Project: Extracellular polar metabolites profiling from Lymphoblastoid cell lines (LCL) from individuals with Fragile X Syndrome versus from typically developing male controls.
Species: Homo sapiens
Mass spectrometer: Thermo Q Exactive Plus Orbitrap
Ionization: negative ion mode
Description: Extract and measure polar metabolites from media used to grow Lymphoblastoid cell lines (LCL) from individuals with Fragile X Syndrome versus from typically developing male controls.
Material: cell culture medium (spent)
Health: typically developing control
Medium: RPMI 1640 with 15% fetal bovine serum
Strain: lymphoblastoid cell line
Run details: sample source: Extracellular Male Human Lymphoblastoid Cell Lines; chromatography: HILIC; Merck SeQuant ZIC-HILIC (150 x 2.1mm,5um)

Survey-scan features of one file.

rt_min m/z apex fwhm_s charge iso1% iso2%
8.34 146.058 1.4e6 16 - - -
8.34 71.012 1.0e6 6 - - -
8.34 125.035 8.9e5 18 - - -
8.36 128.034 2.5e7 16 1 6 1
8.36 113.034 2.5e6 14 1 5 -
8.36 109.039 1.6e6 17 - - -
8.36 82.028 1.0e6 10 - - -
8.36 145.051 9.1e5 6 - - -
8.36 171.067 4.6e5 31 - - -
8.36 163.062 4.6e5 20 - - -
8.38 106.040 3.7e6 9 - - -
8.38 100.932 2.7e6 14 - - -
8.38 115.919 2.2e6 16 - - -
8.38 182.986 1.8e6 14 1 5 -
8.38 200.997 1.1e6 16 - - -
8.38 92.024 5.3e5 21 - - -
8.38 122.035 5.1e5 23 - - -
8.38 148.050 5.0e5 19 - - -
8.41 131.045 1.5e7 14 1 4 2
8.41 114.018 1.3e6 13 1 4 12
8.41 95.024 4.7e5 18 - - -
8.41 244.987 4.6e5 14 1 10 -
8.43 134.894 2.2e6 26 - - -
8.45 299.097 1.0e6 10 1 9 3
8.45 230.039 5.9e5 10 1 9 -
8.50 107.035 2.3e6 23 - - -
8.50 132.056 1.2e6 27 - - -
8.50 131.036 6.1e5 9 - - -
8.50 118.040 5.7e5 30 - - -
8.57 100.932 6.6e5 4 - - -
8.60 102.055 2.5e6 6 - - -
8.65 225.099 2.6e6 13 1 9 -
8.65 93.033 6.8e5 6 1 9 -
8.65 325.025 5.7e5 10 1 13 2
8.67 130.086 1.8e6 40 - - -
8.67 132.029 5.8e5 6 - - -
8.69 168.027 6.2e5 17 - - -
8.72 102.055 6.0e6 7 1 6 -
8.72 74.023 3.1e6 14 1 3 -
8.72 196.072 1.4e6 10 - - -
8.72 315.081 1.2e6 13 1 13 -
8.74 146.045 6.2e7 13 1 6 1
8.74 104.034 6.2e6 14 1 4 -
8.74 183.970 5.4e6 14 - - -
8.74 106.040 5.1e6 23 - - -
8.74 107.035 3.0e6 4 - - -
8.74 201.981 1.2e6 13 - - -
8.74 145.051 1.1e6 9 1 7 -
8.74 129.038 8.5e5 11 - - -
8.74 131.034 6.2e5 9 - - -
8.74 174.040 6.2e5 13 - - -
8.74 91.029 6.0e5 13 - - -
8.74 227.960 5.9e5 13 - - -
8.74 157.051 5.8e5 33 - - -
8.74 184.970 5.6e5 14 1 13 -
8.74 165.959 5.2e5 16 - - -
8.74 121.051 4.9e5 31 - - -
8.74 120.056 4.9e5 31 - - -
8.74 122.035 4.9e5 9 - - -
8.74 136.051 4.7e5 10 - - -
8.74 245.971 5.1e6 13 - - -
8.76 100.932 1.4e6 20 - - -
8.76 93.033 6.4e5 23 - - -
8.76 246.970 4.7e5 13 1 21 -
8.79 76.969 1.7e6 79 - - -
8.81 107.035 2.1e6 6 - - -
8.81 175.046 5.1e5 10 - - -
8.81 131.035 4.6e5 7 - - -
8.84 301.065 4.6e5 7 1 10 -
8.88 132.029 1.9e7 14 1 4 -
8.88 94.979 7.1e6 64 - - -
8.88 88.039 2.3e6 16 1 3 -
8.88 174.088 5.5e5 13 - - -
8.88 115.002 5.1e5 14 - - -
8.91 143.975 8.6e5 12 - - -
8.91 131.081 7.7e5 14 1 5 -
8.91 231.955 1.5e6 10 - - -
8.93 287.050 6.1e5 10 1 9 1
8.93 205.960 5.6e5 16 - - -
8.98 134.894 1.3e6 43 - - -
9.03 194.905 3.1e6 59 - - -
9.05 195.905 5.3e5 53 - - -
9.08 116.927 4.6e6 69 - - -
9.08 117.927 5.2e5 4 - - -
9.10 131.035 6.1e5 16 - - -
9.15 117.018 1.3e7 13 1 5 -
9.15 147.029 2.0e6 13 1 5 -
9.15 73.028 1.1e6 15 1 4 -
9.15 129.018 5.7e5 13 1 6 -
9.17 146.965 4.8e5 15 - - -
9.25 107.035 1.9e6 22 - - -
9.25 132.056 9.7e5 28 - - -
9.25 131.035 6.5e5 36 - - -
9.25 117.927 5.2e5 22 - - -
9.25 91.029 4.8e5 7 - - -
9.32 93.033 6.6e5 22 - - -
9.34 145.013 3.2e6 13 1 6 -
9.34 101.023 1.8e6 15 - - -
9.37 80.964 5.1e5 46 - - -
9.39 130.086 1.4e6 17 - - -
